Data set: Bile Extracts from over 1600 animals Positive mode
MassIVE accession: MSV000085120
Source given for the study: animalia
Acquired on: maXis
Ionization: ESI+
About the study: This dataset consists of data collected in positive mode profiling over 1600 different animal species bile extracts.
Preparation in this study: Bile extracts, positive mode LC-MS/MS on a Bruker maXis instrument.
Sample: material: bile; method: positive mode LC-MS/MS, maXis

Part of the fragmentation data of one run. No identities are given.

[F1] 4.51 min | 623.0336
MZ                RelativeIntensity
540.006           999
623.033           840
477.988           373
558.015           334
393.971           237
475.995           224
455.989           197
415.971           138
413.978           137
541.009           118
331.954           96
351.961           90
289.939           60
457.982           56

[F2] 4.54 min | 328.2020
MZ                RelativeIntensity
296.175           999
147.083           293
297.180           280
117.076           269
253.124           155
328.205           90
194.129           87
110.099           84
148.085           82
254.121           75
298.177           67
233.043           65
240.119           59
228.090           49

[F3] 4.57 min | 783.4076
MZ                RelativeIntensity
186.109           999
783.408           889
464.281           519
230.095           430
721.408           378
185.102           362
739.407           289
765.388           212
740.412           201
766.414           183
530.250           176
722.413           169
184.094           166
703.398           157

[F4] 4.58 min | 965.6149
MZ                RelativeIntensity
412.280           999
464.280           554
430.289           438
465.287           279
413.292           222
464.234           142
337.255           124
431.221           118
466.291           113
448.304           105
215.178           93
413.252           86
482.282           83
431.286           77

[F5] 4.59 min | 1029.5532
MZ                RelativeIntensity
530.250           999
464.281           791
401.208           422
531.254           261
179.052           257
465.284           200
162.023           161
455.218           146
522.280           140
482.293           128
298.183           115
532.254           97
205.162           94
466.280           92

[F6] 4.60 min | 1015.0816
MZ                RelativeIntensity
464.281           999
482.294           429
530.253           373
465.286           331
522.286           314
500.301           174
523.287           118
531.254           115
483.297           113
999.607           95
466.279           95
401.211           75
501.311           53
1000.606          44

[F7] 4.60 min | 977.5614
MZ                RelativeIntensity
478.261           999
464.283           953
479.262           283
465.287           247
353.244           125
480.262           118
466.281           84
482.290           78
460.245           77
335.235           52
208.065           49
354.255           47
339.277           37
478.128           36

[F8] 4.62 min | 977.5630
MZ                RelativeIntensity
478.263           999
464.282           895
465.288           260
479.266           252
353.244           87
480.261           86
466.277           86
482.291           62
460.249           54
335.230           53
342.173           43
339.265           38
208.063           35
354.246           33

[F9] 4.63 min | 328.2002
MZ                RelativeIntensity
296.177           999
147.082           574
117.074           399
297.176           225
196.148           208
233.037           201
194.122           198
254.123           183
138.066           160
185.156           112
195.134           104
269.181           101
240.117           99
153.096           91

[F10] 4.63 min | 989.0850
MZ                RelativeIntensity
464.281           999
478.261           406
482.292           336
465.285           254
500.302           143
479.260           109
483.296           108
466.277           72
501.302           37
480.262           34
465.212           23
979.570           16
977.580           15
502.313           14

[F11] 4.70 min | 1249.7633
MZ                RelativeIntensity
464.281           999
482.291           869
999.608           556
500.303           452
465.285           317
1000.617          281
483.297           251
1001.610          163
501.308           163
466.282           114
522.292           77
484.292           73
502.309           61
1002.611          61

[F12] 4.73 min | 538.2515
MZ                RelativeIntensity
538.252           999
456.346           292
520.238           182
438.328           124
457.348           98
502.227           93
536.309           78
521.255           52
184.072           52
439.337           47
145.136           39
199.152           38
536.235           33
213.167           31

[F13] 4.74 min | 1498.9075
MZ                RelativeIntensity
464.281           999
482.294           905
500.301           644
999.612           635
1000.610          374
483.291           299
465.290           282
501.311           205
466.286           173
522.280           172
1001.598          129
484.295           105
1002.619          88
1001.534          81

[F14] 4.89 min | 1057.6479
MZ                RelativeIntensity
504.314           999
522.325           814
505.318           329
523.328           269
520.310           217
464.283           211
502.299           206
540.334           150
506.314           86
524.328           77
521.310           68
465.286           66
379.300           63
503.301           63

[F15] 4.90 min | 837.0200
MZ                RelativeIntensity
504.313           999
522.324           873
505.317           362
523.332           292
520.309           156
540.334           153
506.313           120
502.295           102
524.326           97
379.302           75
541.337           69
580.322           64
521.311           62
538.321           44

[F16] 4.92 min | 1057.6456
MZ                RelativeIntensity
522.324           999
504.312           350
523.328           326
540.333           313
520.308           216
502.297           172
505.318           135
464.282           133
524.330           98
541.338           82
558.344           69
521.312           65
503.301           57
465.283           45

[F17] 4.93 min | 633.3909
MZ                RelativeIntensity
633.394           999
508.382           194
631.366           84
507.398           66
509.380           34
509.320           28
184.077           28
614.268           27
505.336           24
164.145           23
355.258           21
126.025           20
614.314           20
135.121           20

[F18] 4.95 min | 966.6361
MZ                RelativeIntensity
522.326           999
504.313           469
523.326           268
540.336           185
505.319           165
520.310           152
502.297           139
524.321           87
503.300           76
542.327           58
379.300           54
521.310           53
538.317           51
126.026           45

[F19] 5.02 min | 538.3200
MZ                RelativeIntensity
184.075           999
126.026           266
236.060           219
321.257           170
104.111           142
502.301           134
159.121           123
504.310           116
215.183           106
201.167           101
397.309           99
520.312           97
379.301           89
187.148           88

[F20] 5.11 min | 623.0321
MZ                RelativeIntensity
540.006           999
623.031           812
477.991           326
558.016           304
393.971           272
455.986           246
475.991           220
413.978           168
415.973           149
331.953           130
541.004           109
289.943           101
351.962           80
457.986           73

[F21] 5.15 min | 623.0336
MZ                RelativeIntensity
540.008           999
623.034           966
477.990           498
558.019           335
455.987           300
393.971           279
475.994           222
415.970           179
331.953           140
541.009           126
413.975           121
351.960           97
457.989           78
184.076           75

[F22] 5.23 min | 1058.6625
MZ                RelativeIntensity
506.328           999
507.332           336
504.313           232
524.338           114
508.330           91
505.317           79
481.298           47
522.324           42
525.342           37
459.343           30
463.288           28
542.351           25
441.333           25
539.302           22

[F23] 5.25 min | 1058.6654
MZ                RelativeIntensity
506.328           999
507.332           316
524.340           116
508.330           83
504.315           59
525.343           36
481.297           27
381.316           20
463.289           20
542.349           19
505.312           19
509.328           18
201.167           15
522.321           11

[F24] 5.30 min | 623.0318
MZ                RelativeIntensity
540.007           999
623.034           944
558.017           362
477.989           339
475.996           243
393.969           217
455.989           197
415.975           147
413.977           144
331.953           122
541.005           117
528.380           105
351.959           92
457.983           73

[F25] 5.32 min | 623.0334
MZ                RelativeIntensity
540.006           999
623.032           968
477.989           375
558.017           348
393.971           224
455.985           204
475.995           200
331.952           149
415.973           146
413.975           135
541.006           118
351.961           96
289.941           70
291.937           58

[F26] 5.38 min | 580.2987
MZ                RelativeIntensity
580.296           999
562.285           169
544.275           91
563.296           73
184.079           46
578.286           45
564.293           31
545.275           26
560.277           22
178.089           20
546.265           17
383.335           16
578.203           16
148.002           14

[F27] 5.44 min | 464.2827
MZ                RelativeIntensity
184.074           999
142.034           812
215.179           309
201.168           276
147.117           256
126.028           190
133.101           160
339.263           156
121.104           155
175.147           154
95.092            151
213.156           149
161.132           145
255.212           124

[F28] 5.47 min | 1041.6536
MZ                RelativeIntensity
506.326           999
507.335           329
184.076           245
508.335           105
506.247           80
524.335           73
542.326           68
464.285           60
464.251           48
522.276           48
482.281           45
494.327           41
504.311           35
543.325           35

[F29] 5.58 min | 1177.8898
MZ                RelativeIntensity
357.278           999
358.282           276
375.288           121
339.272           39
359.278           30
376.290           21
785.593           14
393.300           13
275.197           13
749.587           12

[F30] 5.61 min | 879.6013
MZ                RelativeIntensity
451.285           999
353.320           428
452.289           299
354.321           143
357.279           87
243.215           76
453.290           68
215.182           55
184.080           49
217.201           44
175.148           39
229.200           39
203.178           36
189.165           33
